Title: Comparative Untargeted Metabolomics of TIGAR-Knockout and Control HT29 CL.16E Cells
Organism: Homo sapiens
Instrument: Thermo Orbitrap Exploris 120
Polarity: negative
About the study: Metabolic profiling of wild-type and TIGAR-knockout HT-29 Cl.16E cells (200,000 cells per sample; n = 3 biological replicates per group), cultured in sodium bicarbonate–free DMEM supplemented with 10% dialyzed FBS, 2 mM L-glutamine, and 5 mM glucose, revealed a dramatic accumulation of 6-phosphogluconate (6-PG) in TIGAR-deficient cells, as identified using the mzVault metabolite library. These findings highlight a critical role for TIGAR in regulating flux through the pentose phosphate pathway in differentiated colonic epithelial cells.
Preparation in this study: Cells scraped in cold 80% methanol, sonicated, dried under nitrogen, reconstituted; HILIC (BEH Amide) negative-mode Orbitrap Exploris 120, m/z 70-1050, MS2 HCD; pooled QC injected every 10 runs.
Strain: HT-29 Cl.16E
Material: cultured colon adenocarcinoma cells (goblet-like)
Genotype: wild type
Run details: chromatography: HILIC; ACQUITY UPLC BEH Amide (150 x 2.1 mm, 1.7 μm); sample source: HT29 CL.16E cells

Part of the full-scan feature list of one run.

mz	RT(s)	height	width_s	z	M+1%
457.7327	436	7.5e5	6	-	-
272.8377	436	1.2e6	11	-	-
139.9756	436	1.1e6	8	-	-
546.6729	436	5.1e5	6	-	-
72.9697	437	4.4e6	2	-	-
112.0517	437	1.6e6	12	-	-
198.9053	437	1.3e6	8	-	-
319.8211	437	5.6e5	6	-	-
172.9260	437	1.8e6	8	-	-
476.7273	437	6.6e5	6	-	-
514.6833	437	2.3e6	6	-	-
78.9590	437	1.6e6	3	-	-
392.7833	437	8.9e5	6	-	-
436.7734	437	5.3e5	6	-	-
614.6398	437	7.8e5	6	-	-
112.9611	438	1.8e6	3	-	-
474.7294	438	1.7e6	6	-	-
156.9135	438	1.1e6	8	-	-
574.6860	438	5.7e5	5	-	-
294.8850	438	5.4e5	10	-	-
317.8229	438	1.9e6	6	1	5
336.8176	438	1.6e6	7	-	-
373.7888	438	1.6e6	6	1	6
455.7347	438	1.4e6	6	-	-
650.5976	438	1.4e6	5	1	12
511.7014	438	7.5e5	5	-	-
328.8042	438	6.8e5	9	-	-
378.7689	438	6.4e5	6	-	-
516.6812	438	5.4e5	6	-	-
593.6473	438	4.7e5	5	-	-
568.6520	438	1.5e6	6	1	7
408.7604	438	5.6e5	9	1	13
434.7353	438	5.5e5	6	-	-
512.6854	439	4.6e6	6	1	6
160.9494	439	2.1e6	6	-	-
254.8717	439	1.4e6	7	-	-
612.6417	439	1.2e6	6	-	-
210.8819	439	6.6e5	7	-	-
320.8226	439	5.7e5	7	-	-
338.8150	439	5.0e5	6	-	-
270.8487	439	8.6e5	11	-	-
240.8574	439	7.9e5	7	-	-
150.9471	439	5.5e5	9	-	-
177.9314	439	5.3e5	8	-	-
326.8152	439	5.4e5	9	-	-
78.9590	440	1.7e6	2	-	-
154.0622	441	1.7e6	1	-	-
78.9590	442	1.8e6	2	-	-
154.9474	442	1.4e6	4	-	-
172.9579	442	1.4e6	1	-	-
96.9696	443	2.3e6	6	-	-
78.9590	443	2.0e6	2	-	-
196.9943	443	1.0e6	2	-	-
154.9474	443	1.8e6	14	-	-
172.9579	443	1.6e6	3	-	-
95.9802	443	1.2e6	10	-	-
164.9550	444	3.1e6	32	-	-
154.0622	444	2.3e6	5	-	-
160.9494	445	9.3e5	1	-	-
112.9611	445	1.7e6	7	-	-
183.9675	445	1.4e6	34	-	-
196.9943	445	9.9e5	9	-	-
78.9590	445	1.9e6	5	-	-
96.9696	445	1.7e6	8	-	-
198.9052	445	5.5e5	4	-	-
154.0622	446	1.8e6	1	-	-
154.0622	447	1.7e6	5	-	-
112.9611	447	1.6e6	2	-	-
198.9052	447	7.5e5	3	-	-
474.7294	448	6.8e5	5	-	-
568.6520	448	4.7e5	4	-	-
116.9596	448	5.3e6	6	-	-
512.6854	448	1.7e6	5	-	-
432.7375	448	1.1e6	5	-	-
95.9857	448	5.6e6	5	-	-
514.6833	449	8.1e5	5	1	8
455.7347	449	5.7e5	5	-	-
154.9155	449	4.8e6	9	-	-
112.9611	449	1.6e6	1	-	-
139.9756	449	7.5e5	4	-	-
72.9697	449	3.5e6	5	-	-
78.9590	449	1.5e6	11	-	-
156.9520	449	6.8e5	2	-	-
138.9415	449	2.4e6	2	-	-
496.7113	450	1.6e6	4	1	5
160.9494	450	1.4e6	6	-	-
552.6780	450	5.4e5	3	-	-
439.7607	450	4.8e5	4	-	-
358.7987	450	4.4e6	4	1	4
414.7654	450	2.3e6	4	1	5
100.9856	450	4.8e5	1	-	-
178.9340	450	1.2e6	1	-	-
357.8147	450	5.0e5	4	-	-
256.8638	450	4.8e5	4	-	-
276.8537	451	5.5e6	4	1	2
140.9781	451	8.8e5	1	-	-
301.8490	451	8.4e5	4	-	-
400.7895	451	6.8e5	3	-	-
398.7914	451	2.5e6	3	-	-
122.9676	451	1.9e6	1	-	-
480.7373	451	1.7e6	3	-	-
194.9079	451	7.7e5	2	-	-
482.7353	451	6.7e5	2	-	-
536.7040	451	6.4e5	3	-	-
423.7867	451	5.0e5	2	-	-
520.7301	451	8.5e5	3	-	-
342.8248	452	4.6e6	3	-	-
156.9520	452	2.2e6	2	-	-
464.7634	452	2.0e6	3	-	-
344.8229	452	1.0e6	3	-	-
586.7020	452	7.4e5	2	-	-
341.8408	452	6.3e5	3	-	-
466.7613	452	6.2e5	2	-	-
382.8174	452	3.3e6	3	1	4
112.9611	452	1.5e6	3	-	-
504.7560	452	1.3e6	3	-	-
285.8750	452	1.1e6	3	-	-
407.8127	452	7.1e5	3	-	-
188.9393	453	4.9e6	1	-	-
448.7894	453	2.8e6	3	-	-
488.7821	453	1.7e6	3	-	-
570.7280	453	1.0e6	3	-	-
450.7872	453	6.3e5	3	-	-
610.7204	453	6.0e5	3	-	-
344.8614	453	5.3e5	3	-	-
240.8898	453	5.3e5	4	-	-
391.8384	453	8.8e5	4	-	-
447.8053	453	6.0e5	3	-	-
325.8676	453	8.5e5	4	-	-
676.6922	453	4.8e5	3	-	-
178.9340	453	3.9e6	4	-	-
554.7541	453	1.3e6	4	1	10
96.9696	453	1.2e6	8	-	-
432.8154	454	5.1e6	4	-	-
366.8434	454	4.9e6	5	1	4
100.9856	454	1.5e6	3	-	-
660.7183	454	1.0e6	3	-	-
594.7466	454	7.9e5	4	-	-
766.6825	454	6.9e5	3	-	-
280.8823	454	4.8e5	4	-	-
424.8284	454	9.7e5	3	1	25
328.8882	454	6.6e5	8	-	-
272.9007	454	4.9e5	8	-	-
472.8081	454	3.2e6	4	-	-
538.7800	454	2.1e6	5	-	-
312.8758	454	7.3e5	7	-	-
872.6464	454	6.1e5	4	1	16
371.8460	454	5.3e5	4	-	-
578.7727	454	1.5e6	5	-	-
434.8132	454	6.0e5	4	-	-
978.6107	454	4.7e5	4	-	-
284.8983	455	2.0e6	7	-	-
184.9679	455	6.6e5	3	-	-
309.8936	455	2.4e6	5	-	-
269.9011	455	2.3e6	6	-	-
415.8574	455	2.1e6	8	-	-
383.8554	455	9.9e5	4	-	-
431.8314	455	9.1e5	4	-	-
497.8034	455	8.1e5	3	-	-
469.8237	455	4.9e5	5	-	-
644.7443	455	1.9e6	4	1	12
363.8590	455	1.2e6	4	-	-
856.6727	455	1.2e6	5	1	17
750.7084	455	1.1e6	4	1	15
709.7354	455	6.5e5	5	-	-
636.7572	455	6.5e5	3	1	34
684.7369	455	6.4e5	4	-	-
689.7392	455	6.1e5	5	-	-
603.7706	455	5.8e5	3	1	39
697.7265	455	4.9e5	3	-	-
962.6365	456	7.0e5	5	-	-
178.9340	456	3.6e6	6	-	-
762.7176	456	4.9e5	5	-	-
648.7664	456	1.1e6	5	-	-
352.8675	456	8.4e5	9	-	-
742.7216	456	6.3e5	4	1	34
795.7039	456	6.1e5	2	-	-
595.7845	456	7.4e5	5	-	-
89.0244	456	6.0e5	20	-	-
656.7536	456	5.4e5	4	1	66
264.9084	457	5.5e5	15	-	-
734.7347	457	2.5e6	11	-	-
375.8680	457	2.4e6	3	-	-
575.7883	457	6.5e5	5	-	-
774.7271	457	9.3e5	13	-	-
378.8645	457	5.4e5	7	-	-
187.9553	458	2.4e6	4	-	-
787.7165	458	8.9e5	5	1	40
522.8060	458	5.1e6	11	-	-
681.7524	458	1.1e6	7	-	-
418.8389	458	8.0e5	6	-	-
408.8544	458	5.3e6	13	-	-
628.7704	458	4.3e6	11	1	11
355.8721	458	3.4e6	12	1	10
562.7987	458	3.1e6	12	-	-
701.7487	458	1.0e6	8	1	58
754.7306	458	9.1e5	5	-	-
370.8725	458	8.4e5	20	-	-
409.3561	458	5.7e5	3	-	-
986.6552	458	5.3e5	5	-	-
376.3703	458	4.8e5	12	-	-
860.6953	459	5.0e5	6	-	-
106.9863	459	2.2e6	2	-	-
481.8293	459	1.5e6	7	-	-
358.9067	459	1.5e6	3	-	-
424.8788	459	1.1e6	1	-	-
521.8220	459	9.8e5	8	-	-
946.6626	459	1.9e6	11	-	-
587.7972	459	1.5e6	10	-	-
880.6908	459	6.8e5	11	-	-
807.7128	459	6.2e5	7	-	-
893.6808	459	5.1e5	8	-	-
567.8013	460	1.7e6	12	1	14
461.8367	460	1.0e6	9	-	-
224.9159	460	6.8e5	18	-	-
772.7395	460	6.0e5	5	-	-
409.8548	460	5.0e5	4	-	-
621.2850	460	5.0e5	17	-	-
840.6988	460	3.1e6	12	1	16
812.2241	460	4.7e5	2	-	-
668.7631	460	1.3e6	11	-	-
342.8825	460	6.0e5	11	-	-
375.8688	461	3.3e6	8	-	-
726.7476	461	3.0e6	17	-	-
304.9010	461	9.0e5	14	-	-
436.8441	461	7.2e5	21	-	-
641.2816	461	6.6e5	5	-	-
296.9079	461	5.5e5	8	-	-
835.3745	461	5.1e5	5	-	-
640.7796	462	3.0e6	17	-	-
746.7434	462	2.4e6	16	-	-
376.8644	462	8.0e5	13	-	-
171.9604	462	6.3e5	13	-	-
726.2559	462	6.1e5	2	-	-
335.3980	462	5.0e5	3	-	-
253.9271	462	5.9e6	18	-	-
187.9553	462	4.1e6	16	-	-
693.7616	462	3.0e6	18	-	-
318.9149	462	2.1e6	1	-	-
252.9431	462	1.9e6	1	-	-
358.9067	462	1.8e6	1	-	-
424.8787	462	1.8e6	1	-	-
184.9679	462	1.6e6	8	-	-
464.8713	462	1.1e6	1	-	-
237.9322	462	9.4e5	18	-	-
677.7840	462	9.2e5	1	-	-
212.9506	462	6.7e5	4	-	-
147.9628	462	5.4e5	17	-	-
269.9584	462	4.8e5	18	-	-
779.2376	462	4.8e5	8	-	-
885.6938	463	1.3e6	9	1	33
772.7431	463	8.4e5	7	-	-
228.9389	463	5.0e5	7	-	-
886.1957	463	4.9e5	6	2	86
641.7772	463	1.1e6	5	-	-
674.2674	463	7.3e5	8	2	80
79.8627	463	5.9e5	4	-	-
780.7326	463	5.0e5	16	-	-
727.2500	464	6.9e5	11	-	-
694.2636	464	6.5e5	9	-	-
134.9731	464	1.9e6	16	-	-
833.2142	464	5.7e5	12	-	-
865.3706	464	1.2e6	5	-	-
96.9774	464	7.4e5	2	-	-
201.0710	464	5.1e5	14	-	-
936.0137	465	7.7e5	6	-	-
759.2410	465	5.6e5	8	-	-
402.8717	465	1.6e6	16	-	-
621.7838	465	6.6e5	10	-	-
780.2319	465	5.4e5	13	-	-
119.0170	465	5.9e6	6	-	-
203.0822	465	6.3e5	16	-	-
702.0948	466	6.5e5	7	-	-
164.9643	466	5.8e5	16	-	-
773.0725	466	4.8e5	2	-	-
230.9361	466	1.1e6	16	-	-
707.7703	466	6.1e5	4	-	-
323.8829	466	5.4e5	12	-	-
830.3842	466	5.0e5	4	-	-
442.8643	466	1.1e6	13	-	-
174.9656	466	5.4e5	16	-	-
522.8633	466	5.3e5	12	-	-
314.9000	466	2.1e6	14	-	-
156.9550	466	1.3e6	11	-	-
228.9389	466	5.8e5	8	-	-
760.7536	466	5.2e5	3	-	-
396.8935	467	6.7e5	9	-	-
914.0234	467	6.7e5	12	-	-
838.7237	467	6.2e5	12	-	-
441.8635	467	1.7e6	16	-	-
574.8197	467	9.0e5	16	-	-
853.7065	467	6.6e5	5	-	-
648.1179	467	4.8e5	4	-	-
825.2266	467	9.9e5	11	-	-
1011.6537	467	9.0e5	4	-	-
272.9217	467	5.6e5	16	-	-
227.9479	467	5.7e6	18	-	-
505.8481	467	4.3e6	14	-	-
611.8124	467	1.7e6	4	-	-
343.8958	467	1.5e6	17	-	-
376.9061	467	1.1e6	16	-	-
717.7768	467	1.1e6	4	-	-
361.9064	467	7.9e5	4	-	-
783.7481	467	7.7e5	1	-	-
482.8708	467	7.7e5	14	-	-
949.3446	467	7.6e5	6	-	-
877.2149	467	7.6e5	4	-	-
944.3546	467	6.9e5	3	-	-
719.0951	467	6.8e5	8	-	-
995.6765	467	6.5e5	11	-	-
738.0817	467	5.9e5	8	-	-
467.8711	467	5.8e5	9	-	-
81.9910	467	5.7e5	14	-	-
929.7050	467	5.7e5	4	-	-
100.9856	468	3.4e6	13	-	-
80.0117	468	1.4e6	20	-	-
808.0591	468	1.3e6	3	-	-
759.4069	468	9.3e5	5	-	-
145.9836	468	8.7e5	19	-	-
803.0691	468	8.4e5	7	-	-
608.7900	468	6.4e5	6	-	-
727.7508	468	6.3e5	7	-	-
159.0095	468	6.3e5	23	-	-
911.7006	468	5.8e5	5	-	-
800.2279	468	5.8e5	10	2	124
203.0866	468	1.6e6	16	-	-
858.7163	468	7.2e5	11	-	-
966.3449	468	5.2e5	9	-	-
959.6711	468	4.9e5	9	-	-
844.7207	468	4.6e6	10	-	-
202.0788	468	4.2e6	14	-	-
895.3676	468	2.0e6	7	-	-
966.0101	468	1.8e6	4	-	-
852.7074	468	1.5e6	16	-	-
692.7815	468	1.3e6	7	-	-
396.8607	468	9.2e5	17	-	-
404.8715	468	5.8e5	12	-	-
1044.6398	468	5.4e5	9	-	-
773.4032	468	5.2e5	2	-	-
334.9096	468	5.1e5	12	-	-
838.0556	469	2.3e6	10	-	-
845.2222	469	1.3e6	6	-	-
944.0198	469	1.3e6	4	-	-
246.9424	469	1.0e6	17	-	-
295.9070	469	9.6e5	13	-	-
909.0332	469	5.9e5	10	-	-
222.9269	469	5.2e5	15	-	-
277.9247	469	1.6e6	16	-	-
348.8872	469	1.2e6	13	-	-
825.3938	469	9.2e5	5	-	-
767.7484	469	6.9e5	4	3	73
354.8917	469	6.9e5	5	-	-
805.7368	469	5.8e5	8	-	-
979.6744	469	5.0e5	10	-	-
1006.6565	469	4.9e5	13	-	-
931.6925	469	1.4e6	11	-	-
772.7470	469	1.3e6	7	-	-
739.7593	469	1.2e6	8	-	-
166.9574	469	1.2e6	19	-	-
508.8363	469	7.5e5	10	-	-
211.9529	469	6.1e5	6	-	-
674.7679	469	5.8e5	4	-	-
950.6850	469	2.6e6	9	1	23
335.8996	469	2.3e6	16	-	-
666.2804	469	2.1e6	10	-	-
898.2047	469	8.5e5	10	-	-
931.0237	469	5.7e5	5	-	-
1004.1687	469	5.3e5	6	-	-
732.7595	469	4.8e5	4	-	-
480.8527	470	4.8e6	16	-	-
789.4035	470	3.1e6	7	-	-
860.0463	470	2.1e6	7	-	-
830.0494	470	1.3e6	6	-	-
699.7723	470	1.1e6	7	-	-
984.6723	470	1.0e6	6	-	-
79.8628	470	9.3e5	10	-	-
754.4166	470	8.0e5	7	-	-
555.8077	470	7.0e5	10	-	-
910.2009	470	6.7e5	8	-	-
860.3805	470	6.7e5	8	-	-
873.7111	470	6.0e5	7	-	-
76.1976	470	5.6e5	12	-	-
684.1075	470	5.3e5	6	-	-
817.3967	470	5.1e5	9	-	-
103.4106	470	5.0e5	11	-	-
579.8106	470	5.2e6	11	1	26
792.2403	470	1.5e6	11	-	-
698.2725	470	1.4e6	9	-	-
824.2332	470	1.3e6	7	-	-
270.9425	470	9.5e5	17	-	-
580.3123	470	9.1e5	3	-	-
661.7714	470	7.0e5	3	-	-
360.8941	470	6.7e5	6	-	-
758.7531	470	5.5e6	14	1	12
1036.6529	470	4.2e6	11	1	17
401.3691	470	2.8e6	14	-	-
864.7173	470	2.7e6	14	-	-
1003.6670	470	2.0e6	10	-	-
613.2981	470	2.0e6	9	-	-
204.9706	470	1.3e6	16	-	-
